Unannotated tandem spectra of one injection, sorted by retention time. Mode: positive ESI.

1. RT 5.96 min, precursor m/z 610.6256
281.295 (378)
282.278 (999)
283.282 (172)
299.308 (272)
309.327 (314)
310.308 (991)
311.313 (198)
327.338 (218)
355.071 (151)
565.566 (303)

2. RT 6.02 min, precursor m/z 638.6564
309.327 (373)
310.310 (999)
311.314 (204)
327.338 (241)
593.602 (167)
594.604 (83)

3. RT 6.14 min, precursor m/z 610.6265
91.058 (191)
281.295 (332)
282.278 (999)
283.283 (178)
299.305 (288)
309.327 (342)
310.309 (858)
327.338 (190)
355.070 (200)
565.569 (404)

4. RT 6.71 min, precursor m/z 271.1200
64.978 (97)
131.132 (111)
135.003 (86)
148.087 (193)
162.998 (222)
225.110 (118)
230.141 (999)
230.162 (135)
231.124 (324)

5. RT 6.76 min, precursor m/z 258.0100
87.977 (999)
90.977 (182)
104.008 (805)
105.004 (46)
147.014 (171)
190.020 (254)

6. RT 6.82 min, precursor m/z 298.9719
87.977 (162)
89.060 (149)
90.977 (470)
104.008 (120)
133.086 (82)
162.998 (999)
184.889 (113)
190.019 (66)
230.985 (123)
283.175 (77)

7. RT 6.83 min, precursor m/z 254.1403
64.978 (72)
87.044 (40)
118.972 (70)
152.007 (26)
172.088 (72)
194.055 (25)
195.013 (174)
212.041 (71)
237.024 (24)
254.140 (999)

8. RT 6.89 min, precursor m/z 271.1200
64.978 (164)
90.977 (274)
124.087 (66)
135.003 (999)
148.086 (72)
162.998 (976)
184.889 (253)
230.141 (844)
231.125 (285)
254.138 (64)

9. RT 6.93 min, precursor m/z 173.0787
130.061 (999)
131.065 (48)
131.081 (46)
173.079 (304)

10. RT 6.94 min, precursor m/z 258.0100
80.948 (62)
87.977 (999)
90.977 (135)
104.008 (804)
105.004 (89)
120.987 (48)
147.014 (190)
148.009 (41)
190.020 (259)

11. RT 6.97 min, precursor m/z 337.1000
64.978 (268)
90.977 (999)
132.156 (42)
132.987 (84)
158.964 (494)
170.031 (44)
226.952 (250)
296.152 (47)
337.104 (661)

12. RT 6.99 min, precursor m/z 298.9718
87.977 (99)
90.977 (373)
104.009 (75)
135.003 (40)
162.998 (999)
164.001 (55)
184.889 (118)
190.020 (60)
230.986 (48)

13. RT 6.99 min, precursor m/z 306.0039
64.978 (102)
90.977 (486)
170.030 (999)

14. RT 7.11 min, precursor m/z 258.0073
80.948 (72)
87.977 (999)
90.977 (130)
104.008 (708)
105.004 (78)
120.988 (57)
147.014 (194)
148.010 (42)
155.964 (54)
190.020 (280)

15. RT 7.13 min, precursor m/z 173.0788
130.061 (999)
131.066 (43)
131.082 (64)
173.079 (384)

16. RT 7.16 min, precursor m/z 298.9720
87.977 (95)
90.977 (364)
104.008 (51)
162.998 (999)
164.002 (50)
184.889 (106)
190.020 (48)
230.985 (65)

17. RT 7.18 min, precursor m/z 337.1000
64.978 (129)
90.977 (999)
132.987 (60)
158.964 (428)
226.952 (292)
337.104 (416)

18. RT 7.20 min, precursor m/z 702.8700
90.977 (632)
158.964 (559)
162.998 (92)
226.952 (999)
264.090 (49)
362.927 (109)
560.450 (51)
610.155 (66)

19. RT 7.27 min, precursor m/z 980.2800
73.047 (364)
91.057 (868)
167.056 (603)
221.086 (272)
225.044 (420)
239.095 (699)
285.009 (241)
299.061 (999)
355.070 (485)
359.031 (421)

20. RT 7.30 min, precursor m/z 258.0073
80.948 (108)
87.977 (999)
90.977 (165)
104.008 (731)
105.004 (53)
120.987 (78)
147.014 (167)
148.009 (41)
190.020 (275)

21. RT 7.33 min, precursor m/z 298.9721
87.977 (88)
90.977 (317)
104.008 (60)
162.998 (999)
164.001 (45)
184.889 (129)
230.985 (79)

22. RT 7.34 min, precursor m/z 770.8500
64.978 (80)
86.944 (52)
90.977 (377)
96.086 (53)
158.964 (663)
162.998 (75)
226.952 (999)
227.955 (65)
362.927 (127)
684.487 (70)

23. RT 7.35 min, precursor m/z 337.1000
64.978 (155)
90.977 (999)
132.987 (94)
158.964 (676)
226.952 (438)
296.150 (45)
337.103 (310)

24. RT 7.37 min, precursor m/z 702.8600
90.977 (475)
158.964 (663)
162.998 (44)
226.952 (999)
362.926 (169)

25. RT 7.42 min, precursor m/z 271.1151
90.977 (91)
135.003 (448)
148.087 (72)
149.071 (47)
162.998 (312)
184.889 (62)
225.110 (46)
230.140 (344)
231.124 (155)
271.115 (999)

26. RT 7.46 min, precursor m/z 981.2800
73.047 (379)
91.058 (724)
149.045 (217)
167.056 (449)
225.044 (387)
239.095 (599)
299.061 (999)
300.062 (220)
355.069 (297)
359.029 (312)

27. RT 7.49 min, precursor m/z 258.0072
80.948 (103)
87.977 (999)
90.977 (141)
104.008 (701)
105.004 (78)
120.987 (58)
122.983 (42)
147.014 (184)
148.010 (47)
190.020 (246)

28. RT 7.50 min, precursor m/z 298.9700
87.977 (79)
90.977 (391)
104.008 (66)
162.998 (999)
164.002 (47)
184.889 (123)
230.985 (68)

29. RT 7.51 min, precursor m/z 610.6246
270.978 (152)
281.295 (447)
282.279 (999)
299.306 (207)
309.327 (372)
310.309 (931)
311.313 (200)
327.337 (236)
355.070 (214)
565.569 (314)

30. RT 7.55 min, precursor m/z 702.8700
90.977 (393)
158.964 (532)
226.952 (999)
362.926 (140)

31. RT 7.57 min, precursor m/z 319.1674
64.978 (50)
80.948 (34)
82.945 (154)
83.111 (25)
90.977 (49)
105.846 (27)
119.155 (25)
184.889 (117)
196.201 (27)
319.166 (999)

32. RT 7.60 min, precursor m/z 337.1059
64.978 (45)
90.977 (999)
132.987 (43)
158.964 (586)
184.889 (48)
226.952 (340)
337.104 (334)

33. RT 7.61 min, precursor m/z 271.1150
90.977 (67)
124.087 (58)
135.003 (484)
148.087 (65)
149.071 (27)
162.998 (312)
225.110 (45)
230.140 (443)
231.123 (153)
271.115 (999)

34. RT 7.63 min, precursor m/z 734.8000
90.977 (533)
144.909 (43)
158.964 (616)
185.901 (44)
226.952 (999)
291.045 (41)
296.172 (44)
361.373 (45)
362.926 (68)

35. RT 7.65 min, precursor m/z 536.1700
64.978 (198)
90.977 (298)
162.998 (533)
167.055 (327)
230.986 (101)
281.294 (280)
282.279 (999)
299.061 (665)
299.307 (106)
300.060 (154)

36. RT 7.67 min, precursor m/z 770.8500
90.977 (440)
158.964 (594)
226.952 (999)
362.928 (156)

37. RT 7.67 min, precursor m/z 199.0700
59.061 (65)
74.097 (45)
90.977 (999)
117.021 (53)
182.048 (184)

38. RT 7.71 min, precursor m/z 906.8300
90.977 (337)
158.964 (461)
226.952 (999)
362.926 (199)
430.914 (109)

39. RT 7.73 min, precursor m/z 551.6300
80.948 (75)
130.980 (65)
177.984 (55)
353.763 (65)
418.793 (66)
425.681 (71)
551.630 (999)

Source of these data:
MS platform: Q Exactive
Sample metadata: material: bedding; run type: medium control
Title: ONR RatStudy
